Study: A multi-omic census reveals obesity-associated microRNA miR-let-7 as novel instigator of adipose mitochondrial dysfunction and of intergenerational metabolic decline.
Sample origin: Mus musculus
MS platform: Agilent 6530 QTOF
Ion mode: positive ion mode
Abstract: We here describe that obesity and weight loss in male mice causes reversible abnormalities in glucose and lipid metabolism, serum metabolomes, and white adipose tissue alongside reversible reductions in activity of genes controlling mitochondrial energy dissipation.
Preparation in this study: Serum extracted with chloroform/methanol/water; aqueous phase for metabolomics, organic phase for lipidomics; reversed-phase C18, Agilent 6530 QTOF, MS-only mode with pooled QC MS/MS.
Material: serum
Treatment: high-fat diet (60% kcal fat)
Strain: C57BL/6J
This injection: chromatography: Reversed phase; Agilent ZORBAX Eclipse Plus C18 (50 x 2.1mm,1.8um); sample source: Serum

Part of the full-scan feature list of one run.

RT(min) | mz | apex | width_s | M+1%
3.39 | 90.510 | 1.6e3 | 3 | -
3.39 | 167.012 | 1.4e3 | 6 | -
3.39 | 146.078 | 1.3e3 | 4 | -
3.40 | 367.149 | 2.8e3 | 2 | -
3.41 | 159.968 | 1.1e3 | 6 | -
3.41 | 193.930 | 7.2e2 | 3 | -
3.41 | 184.984 | 1.2e3 | 4 | -
3.42 | 342.191 | 1.2e3 | 3 | -
3.42 | 102.127 | 9.5e2 | 16 | -
3.42 | 147.076 | 8.2e2 | 5 | -
3.42 | 195.119 | 8.9e2 | 5 | -
3.42 | 60.048 | 8.1e2 | 8 | -
3.43 | 142.055 | 7.7e2 | 2 | -
3.43 | 136.050 | 2.1e3 | 3 | -
3.43 | 172.958 | 1.2e3 | 3 | -
3.43 | 173.077 | 1.1e3 | 18 | -
3.44 | 139.966 | 1.1e3 | 7 | -
3.44 | 142.962 | 1.0e3 | 5 | -
3.44 | 234.104 | 8.3e2 | 2 | -
3.44 | 207.988 | 8.1e2 | 3 | -
3.45 | 194.118 | 2.5e3 | 7 | -
3.45 | 145.047 | 1.6e3 | 39 | -
3.45 | 183.988 | 1.3e3 | 7 | -
3.45 | 91.505 | 9.2e2 | 6 | -
3.45 | 152.025 | 7.5e2 | 3 | -
3.45 | 184.983 | 1.1e3 | 6 | -
3.46 | 130.045 | 1.1e3 | 9 | -
3.46 | 506.225 | 1.1e3 | 3 | -
3.46 | 181.987 | 8.5e2 | 17 | -
3.47 | 378.134 | 1.5e3 | 3 | -
3.47 | 250.039 | 1.4e3 | 3 | -
3.47 | 401.132 | 7.2e2 | 3 | -
3.48 | 188.069 | 4.2e3 | 3 | -
3.48 | 572.143 | 1.7e3 | 3 | 31
3.48 | 520.202 | 1.4e3 | 2 | 53
3.48 | 79.055 | 1.3e3 | 3 | -
3.48 | 407.068 | 9.3e2 | 3 | -
3.48 | 791.138 | 9.1e2 | 1 | -
3.48 | 550.163 | 3.3e3 | 2 | 35
3.48 | 266.010 | 3.0e3 | 4 | -
3.48 | 385.084 | 2.7e3 | 3 | 37
3.48 | 572.147 | 1.8e3 | 2 | 29
3.48 | 105.068 | 1.8e3 | 3 | -
3.48 | 105.044 | 1.7e3 | 3 | -
3.48 | 369.114 | 1.5e3 | 3 | -
3.48 | 594.125 | 1.4e3 | 3 | 33
3.48 | 685.276 | 1.4e3 | 2 | 51
3.48 | 234.062 | 8.5e2 | 4 | -
3.48 | 397.114 | 8.5e2 | 2 | -
3.48 | 795.435 | 7.4e2 | 2 | -
3.49 | 534.188 | 2.5e3 | 2 | 34
3.49 | 210.051 | 2.3e3 | 4 | -
3.49 | 119.076 | 1.2e3 | 3 | -
3.49 | 204.041 | 1.1e3 | 2 | -
3.50 | 549.160 | 7.4e2 | 2 | -
3.50 | 150.062 | 7.3e2 | 3 | -
3.51 | 262.163 | 1.2e3 | 3 | -
3.52 | 694.141 | 8.5e2 | 10 | 53
3.52 | 61.037 | 7.2e2 | 4 | -
3.54 | 156.043 | 1.1e3 | 3 | -
3.54 | 173.076 | 8.7e2 | 3 | -
3.54 | 186.969 | 7.4e2 | 4 | -
3.54 | 143.993 | 7.4e2 | 7 | -
3.54 | 86.097 | 7.4e2 | 19 | -
3.54 | 151.098 | 7.2e2 | 2 | -
3.55 | 198.074 | 2.3e3 | 2 | -
3.55 | 305.085 | 1.6e3 | 2 | -
3.55 | 329.144 | 1.3e3 | 1 | -
3.55 | 77.040 | 9.8e2 | 3 | -
3.55 | 184.989 | 9.7e2 | 2 | -
3.55 | 171.992 | 7.1e2 | 7 | -
3.56 | 130.966 | 1.0e3 | 11 | -
3.56 | 311.070 | 1.5e3 | 2 | -
3.56 | 716.124 | 7.5e2 | 19 | -
3.56 | 132.005 | 6.9e2 | 4 | -
3.57 | 373.034 | 3.7e3 | 2 | -
3.57 | 397.705 | 3.5e3 | 2 | 49
3.57 | 433.668 | 2.9e3 | 1 | -
3.57 | 834.398 | 2.8e3 | 2 | 50
3.57 | 487.735 | 1.6e3 | 2 | -
3.57 | 145.050 | 1.3e3 | 4 | -
3.57 | 241.025 | 1.2e3 | 2 | -
3.57 | 71.049 | 1.2e3 | 3 | -
3.57 | 866.334 | 1.0e3 | 1 | -
3.57 | 81.033 | 9.4e2 | 2 | -
3.57 | 179.035 | 8.1e2 | 1 | -
3.57 | 379.052 | 3.4e3 | 2 | -
3.57 | 243.098 | 2.0e3 | 2 | -
3.57 | 425.682 | 1.7e3 | 2 | -
3.57 | 418.694 | 1.6e3 | 2 | -
3.57 | 128.066 | 1.4e3 | 3 | -
3.57 | 418.199 | 1.1e3 | 2 | -
3.57 | 284.126 | 8.0e2 | 1 | -
3.58 | 265.080 | 2.8e3 | 2 | -
3.58 | 117.055 | 2.3e3 | 2 | -
3.58 | 310.129 | 1.9e3 | 8 | -
3.58 | 99.043 | 1.3e3 | 4 | -
3.58 | 393.136 | 9.9e2 | 3 | -
3.58 | 342.208 | 7.7e2 | 3 | -
3.58 | 237.088 | 1.8e3 | 2 | -
3.58 | 60.046 | 9.6e2 | 10 | -
3.58 | 99.046 | 9.4e2 | 4 | -
3.58 | 378.137 | 9.3e2 | 3 | -
3.58 | 432.140 | 7.1e2 | 2 | -
3.59 | 136.051 | 2.3e3 | 10 | -
3.59 | 378.144 | 8.9e2 | 4 | -
3.59 | 108.080 | 7.7e2 | 2 | -
3.59 | 181.989 | 7.7e2 | 4 | -
3.59 | 370.161 | 1.7e3 | 3 | -
3.60 | 355.077 | 2.1e3 | 2 | -
3.60 | 90.009 | 1.0e3 | 10 | -
3.60 | 156.046 | 9.8e2 | 3 | -
3.60 | 144.033 | 8.2e2 | 2 | -
3.61 | 199.990 | 8.4e2 | 3 | -
3.61 | 176.092 | 1.8e3 | 3 | -
3.61 | 345.987 | 1.4e3 | 2 | -
3.61 | 276.006 | 1.0e3 | 2 | -
3.61 | 151.095 | 9.6e2 | 3 | -
3.61 | 350.120 | 7.0e2 | 3 | -
3.62 | 116.071 | 2.7e3 | 4 | -
3.62 | 91.506 | 1.1e3 | 2 | -
3.62 | 214.046 | 8.4e2 | 3 | -
3.62 | 194.006 | 8.2e2 | 3 | -
3.62 | 96.963 | 7.2e2 | 5 | -
3.62 | 186.074 | 7.7e2 | 8 | -
3.63 | 217.104 | 1.5e3 | 4 | -
3.63 | 184.987 | 9.4e2 | 4 | -
3.63 | 180.990 | 7.8e2 | 21 | -
3.63 | 194.117 | 2.0e3 | 11 | -
3.63 | 224.128 | 1.3e3 | 7 | -
3.63 | 253.118 | 7.0e2 | 2 | -
3.64 | 276.179 | 1.8e3 | 2 | -
3.64 | 183.987 | 8.0e2 | 12 | -
3.64 | 207.989 | 7.9e2 | 4 | -
3.64 | 419.313 | 7.6e2 | 8 | -
3.64 | 173.079 | 1.9e3 | 9 | -
3.64 | 90.508 | 1.8e3 | 14 | -
3.64 | 151.098 | 9.8e2 | 2 | -
3.64 | 100.184 | 8.8e2 | 3 | -
3.65 | 156.043 | 1.5e3 | 7 | -
3.65 | 329.145 | 1.1e3 | 2 | -
3.65 | 103.044 | 8.1e2 | 4 | -
3.66 | 191.090 | 3.3e3 | 1 | -
3.66 | 387.710 | 3.0e3 | 2 | 41
3.66 | 219.134 | 2.7e3 | 2 | -
3.66 | 262.164 | 2.6e3 | 2 | -
3.66 | 221.094 | 1.3e3 | 3 | -
3.66 | 226.128 | 1.9e3 | 2 | -
3.66 | 247.059 | 1.1e3 | 3 | -
3.66 | 291.155 | 1.1e3 | 2 | -
3.66 | 149.987 | 1.1e3 | 6 | -
3.67 | 318.152 | 4.3e3 | 2 | -
3.67 | 100.187 | 9.9e2 | 3 | -
3.67 | 151.093 | 7.7e2 | 4 | -
3.67 | 407.104 | 1.5e3 | 3 | -
3.67 | 221.092 | 1.2e3 | 4 | -
3.67 | 275.076 | 1.2e3 | 2 | -
3.67 | 144.034 | 1.1e3 | 3 | -
3.67 | 365.196 | 1.0e3 | 1 | -
3.67 | 144.061 | 7.4e2 | 2 | -
3.68 | 106.086 | 3.2e3 | 10 | -
3.68 | 333.105 | 1.6e3 | 2 | -
3.68 | 142.054 | 7.3e2 | 6 | -
3.68 | 182.082 | 1.5e3 | 3 | -
3.68 | 142.960 | 9.1e2 | 14 | -
3.68 | 363.143 | 7.4e2 | 2 | -
3.69 | 393.139 | 1.1e3 | 2 | -
3.69 | 60.050 | 7.1e2 | 2 | -
3.69 | 140.966 | 7.0e2 | 3 | -
3.69 | 272.110 | 3.6e3 | 3 | -
3.69 | 246.144 | 2.1e3 | 2 | -
3.69 | 110.011 | 1.2e3 | 19 | -
3.69 | 179.124 | 8.9e2 | 4 | -
3.69 | 250.128 | 7.6e2 | 3 | -
3.69 | 160.099 | 7.2e2 | 2 | -
3.70 | 225.072 | 1.2e3 | 2 | -
3.70 | 207.090 | 1.1e3 | 2 | -
3.70 | 382.076 | 1.0e3 | 2 | -
3.71 | 229.070 | 2.2e3 | 2 | -
3.71 | 392.188 | 1.4e3 | 2 | -
3.71 | 68.994 | 1.1e3 | 9 | -
3.71 | 202.143 | 1.4e3 | 2 | -
3.71 | 171.994 | 7.3e2 | 5 | -
3.72 | 195.992 | 1.2e3 | 6 | -
3.72 | 230.143 | 1.0e3 | 3 | -
3.72 | 159.967 | 9.9e2 | 19 | -
3.72 | 109.075 | 9.2e2 | 24 | -
3.72 | 207.990 | 8.2e2 | 2 | -
3.72 | 131.929 | 8.2e2 | 12 | -
3.72 | 199.145 | 7.1e2 | 3 | -
3.72 | 460.193 | 2.4e3 | 2 | -
3.72 | 436.199 | 1.3e3 | 2 | -
3.72 | 208.132 | 9.2e2 | 3 | -
3.72 | 108.962 | 8.1e2 | 14 | -
3.73 | 136.051 | 1.7e3 | 3 | -
3.73 | 167.012 | 1.5e3 | 15 | -
3.73 | 139.966 | 8.2e2 | 10 | -
3.73 | 181.989 | 7.6e2 | 3 | -
3.73 | 318.164 | 2.0e3 | 1 | -
3.73 | 359.193 | 1.8e3 | 2 | -
3.73 | 260.161 | 1.3e3 | 1 | -
3.73 | 60.046 | 9.3e2 | 3 | -
3.74 | 179.122 | 7.6e2 | 3 | -
3.74 | 178.053 | 2.4e3 | 2 | -
3.74 | 188.094 | 1.1e3 | 3 | -
3.74 | 184.983 | 1.1e3 | 4 | -
3.74 | 200.992 | 8.4e2 | 3 | -
3.74 | 130.966 | 8.2e2 | 4 | -
3.74 | 186.966 | 7.5e2 | 3 | -
3.74 | 102.077 | 7.2e2 | 2 | -
3.75 | 191.082 | 2.2e3 | 2 | -
3.75 | 274.129 | 1.4e3 | 2 | -
3.75 | 216.087 | 2.6e3 | 2 | -
3.75 | 235.077 | 1.5e3 | 3 | -
3.75 | 240.180 | 1.5e3 | 2 | -
3.76 | 133.087 | 4.3e3 | 2 | -
3.76 | 89.060 | 3.8e3 | 2 | -
3.76 | 279.077 | 2.7e3 | 2 | -
3.76 | 177.112 | 2.4e3 | 2 | -
3.76 | 130.048 | 1.6e3 | 3 | -
3.76 | 151.096 | 1.2e3 | 3 | -
3.77 | 125.026 | 1.1e3 | 2 | -
3.77 | 203.139 | 2.2e3 | 2 | -
3.78 | 315.063 | 1.5e3 | 2 | -
3.78 | 45.036 | 9.7e2 | 3 | -
3.78 | 129.537 | 8.8e2 | 3 | -
3.78 | 191.091 | 4.2e3 | 2 | -
3.78 | 163.095 | 4.0e3 | 2 | -
3.78 | 713.218 | 3.2e3 | 1 | -
3.78 | 293.056 | 1.8e3 | 2 | -
3.78 | 189.122 | 1.8e3 | 2 | -
3.78 | 124.030 | 1.5e3 | 2 | -
3.78 | 132.011 | 1.1e3 | 2 | -
3.79 | 103.041 | 2.0e3 | 2 | -
3.79 | 269.038 | 1.2e3 | 3 | -
3.79 | 376.168 | 9.1e2 | 2 | -
3.79 | 472.175 | 8.4e2 | 2 | -
3.79 | 417.062 | 3.4e3 | 2 | -
3.79 | 387.113 | 2.2e3 | 2 | -
3.79 | 181.987 | 7.2e2 | 11 | -
3.80 | 451.132 | 3.2e3 | 2 | -
3.80 | 122.964 | 2.1e3 | 30 | -
3.80 | 269.041 | 1.5e3 | 2 | -
3.80 | 116.070 | 1.2e3 | 5 | -
3.80 | 198.107 | 1.1e3 | 2 | -
3.80 | 151.038 | 9.7e2 | 3 | -
3.80 | 423.081 | 1.4e3 | 3 | -
3.80 | 263.079 | 1.1e3 | 2 | -
3.80 | 130.043 | 1.0e3 | 4 | -
3.80 | 245.064 | 1.0e3 | 1 | -
3.81 | 340.196 | 4.0e3 | 2 | -
3.81 | 539.248 | 3.8e3 | 2 | 55
3.81 | 362.178 | 3.1e3 | 2 | -
3.81 | 145.050 | 1.2e3 | 2 | -
3.81 | 402.096 | 8.3e2 | 2 | -
3.82 | 355.172 | 3.3e3 | 1 | 40
3.82 | 347.185 | 1.5e3 | 3 | -
3.82 | 546.733 | 1.4e3 | 2 | -
3.82 | 1042.555 | 1.1e3 | 2 | -
3.82 | 200.142 | 1.0e3 | 2 | -
3.82 | 542.755 | 1.0e3 | 1 | -
3.82 | 219.122 | 1.0e3 | 3 | -
3.82 | 558.225 | 9.2e2 | 2 | -
3.82 | 812.415 | 9.1e2 | 3 | -
3.82 | 429.154 | 8.3e2 | 3 | -
3.82 | 228.132 | 7.3e2 | 3 | -
3.82 | 356.226 | 3.9e3 | 2 | 18
3.82 | 360.174 | 1.2e3 | 2 | -
3.82 | 364.823 | 1.1e3 | 2 | -
3.83 | 247.138 | 2.0e3 | 1 | -
3.83 | 399.101 | 2.0e3 | 1 | -
3.83 | 333.118 | 1.6e3 | 2 | -
3.83 | 312.674 | 1.2e3 | 3 | -
3.83 | 959.966 | 8.6e2 | 26 | -
3.83 | 480.217 | 1.4e3 | 2 | -
3.83 | 207.113 | 8.6e2 | 2 | -
3.83 | 328.159 | 7.4e2 | 2 | -
3.84 | 277.127 | 4.1e3 | 4 | 19
3.84 | 81.938 | 1.5e3 | 30 | -
3.84 | 261.137 | 1.2e3 | 3 | -
3.84 | 449.253 | 1.2e3 | 1 | -
3.84 | 113.963 | 9.0e2 | 2 | -
3.84 | 130.967 | 8.1e2 | 3 | -
3.84 | 305.122 | 7.7e2 | 2 | -
3.84 | 108.960 | 7.3e2 | 4 | -
3.84 | 279.134 | 4.4e3 | 3 | -
3.84 | 263.075 | 1.0e3 | 1 | -
3.84 | 419.316 | 9.5e2 | 9 | -
3.85 | 405.197 | 2.7e3 | 2 | -
3.85 | 231.166 | 1.2e3 | 2 | -
3.85 | 224.125 | 9.4e2 | 3 | -
3.85 | 154.971 | 1.4e3 | 3 | -
3.85 | 182.078 | 1.4e3 | 2 | -
3.85 | 351.703 | 1.3e3 | 2 | 68
3.85 | 149.987 | 7.6e2 | 10 | -
3.85 | 188.070 | 7.1e2 | 1 | -
3.86 | 368.095 | 2.6e3 | 2 | -
3.86 | 142.961 | 8.7e2 | 11 | -
3.86 | 139.962 | 8.5e2 | 4 | -
3.86 | 123.056 | 7.2e2 | 5 | -
3.87 | 433.246 | 2.4e3 | 2 | -
3.87 | 376.163 | 7.3e2 | 5 | -
3.88 | 173.080 | 2.1e3 | 2 | -
3.88 | 591.261 | 1.1e3 | 2 | -
3.88 | 301.126 | 1.0e3 | 2 | -
3.88 | 184.986 | 1.0e3 | 5 | -
3.88 | 233.318 | 8.8e2 | 2 | -
3.88 | 207.985 | 8.4e2 | 11 | -
3.89 | 199.144 | 2.4e3 | 8 | -
3.89 | 172.957 | 1.4e3 | 12 | -
3.89 | 223.992 | 1.1e3 | 3 | -
3.89 | 146.076 | 6.9e2 | 7 | -
3.90 | 495.157 | 2.9e3 | 2 | -
3.90 | 157.084 | 2.8e3 | 3 | -
3.90 | 195.995 | 1.1e3 | 12 | -
3.90 | 102.127 | 1.0e3 | 29 | -
3.90 | 98.986 | 8.8e2 | 2 | -
3.90 | 421.115 | 1.7e3 | 2 | -
3.90 | 130.965 | 7.6e2 | 6 | -
3.90 | 677.856 | 7.6e2 | 2 | -
3.91 | 136.050 | 2.3e3 | 3 | -
3.91 | 178.121 | 1.8e3 | 5 | -
3.91 | 144.035 | 9.4e2 | 7 | -
3.91 | 441.296 | 7.9e2 | 2 | -
3.91 | 254.137 | 3.4e3 | 3 | -
3.91 | 461.090 | 1.6e3 | 2 | -
3.91 | 130.045 | 8.4e2 | 4 | -
3.91 | 473.173 | 7.0e2 | 3 | -
3.92 | 445.122 | 4.2e3 | 2 | -
3.92 | 146.117 | 2.2e3 | 2 | -
3.92 | 943.996 | 2.2e3 | 6 | -
3.92 | 90.508 | 2.0e3 | 9 | -
3.92 | 400.255 | 1.5e3 | 2 | -
3.92 | 68.994 | 1.2e3 | 7 | -
3.93 | 316.137 | 3.2e3 | 2 | -
3.93 | 123.055 | 9.2e2 | 2 | -
3.93 | 115.084 | 8.8e2 | 9 | -
3.93 | 151.034 | 8.2e2 | 5 | -
3.93 | 156.042 | 9.5e2 | 4 | -
3.93 | 143.993 | 6.9e2 | 2 | -
3.94 | 384.222 | 3.1e3 | 2 | -
3.94 | 406.204 | 2.0e3 | 2 | -
3.94 | 253.124 | 1.9e3 | 2 | -
3.94 | 229.153 | 1.8e3 | 4 | -
3.94 | 167.011 | 1.2e3 | 5 | -
3.94 | 263.076 | 1.2e3 | 4 | -
3.94 | 205.098 | 1.1e3 | 2 | -
3.94 | 362.123 | 1.1e3 | 2 | -
3.94 | 618.311 | 4.0e3 | 2 | 30
3.94 | 235.117 | 2.7e3 | 2 | -
3.94 | 270.155 | 2.7e3 | 1 | -
3.94 | 349.140 | 2.0e3 | 3 | -
3.94 | 250.110 | 1.2e3 | 2 | -
3.94 | 128.069 | 1.1e3 | 2 | -
3.94 | 419.310 | 6.9e2 | 6 | -
3.95 | 231.170 | 4.3e3 | 2 | -
3.95 | 171.111 | 2.2e3 | 1 | -
3.95 | 389.132 | 1.3e3 | 3 | -
3.95 | 223.991 | 1.0e3 | 4 | -
3.95 | 140.961 | 7.9e2 | 7 | -
3.95 | 421.147 | 4.0e3 | 2 | -
3.95 | 298.097 | 3.5e3 | 2 | -
3.95 | 318.152 | 2.9e3 | 3 | -
3.95 | 280.130 | 2.1e3 | 2 | -
3.95 | 443.132 | 1.4e3 | 2 | -
3.95 | 183.986 | 8.2e2 | 2 | -
3.95 | 207.989 | 7.9e2 | 4 | -
3.95 | 115.081 | 7.4e2 | 3 | -
3.96 | 276.179 | 2.6e3 | 2 | -
3.96 | 323.103 | 2.0e3 | 2 | -
3.96 | 113.962 | 7.5e2 | 6 | -
3.97 | 139.052 | 2.4e3 | 2 | -
3.97 | 284.206 | 1.5e3 | 2 | -
3.97 | 154.968 | 1.1e3 | 7 | -
3.97 | 827.919 | 1.0e3 | 3 | 104
3.97 | 151.097 | 7.7e2 | 3 | -
3.98 | 89.059 | 2.4e3 | 3 | -
3.98 | 177.112 | 1.8e3 | 2 | -
3.98 | 709.936 | 1.6e3 | 3 | -
3.98 | 828.097 | 1.5e3 | 2 | 75
3.98 | 116.072 | 8.7e2 | 4 | -
3.98 | 88.509 | 7.0e2 | 3 | -
3.98 | 195.991 | 1.1e3 | 5 | -
3.98 | 91.505 | 7.9e2 | 2 | -
3.98 | 419.315 | 7.2e2 | 3 | -
3.99 | 223.114 | 3.1e3 | 2 | -
3.99 | 943.990 | 2.7e3 | 39 | -
3.99 | 413.141 | 2.1e3 | 2 | -
3.99 | 242.013 | 1.7e3 | 2 | -
3.99 | 129.056 | 1.5e3 | 2 | -
3.99 | 217.105 | 1.3e3 | 2 | -
3.99 | 694.141 | 1.2e3 | 3 | -
3.99 | 539.186 | 1.1e3 | 2 | -
3.99 | 585.793 | 3.4e3 | 2 | 58
3.99 | 321.151 | 2.4e3 | 4 | -
3.99 | 178.118 | 1.7e3 | 4 | -
3.99 | 316.195 | 1.6e3 | 2 | -
3.99 | 111.046 | 9.6e2 | 2 | -
3.99 | 96.961 | 8.5e2 | 5 | -
4.00 | 235.118 | 2.0e3 | 2 | -
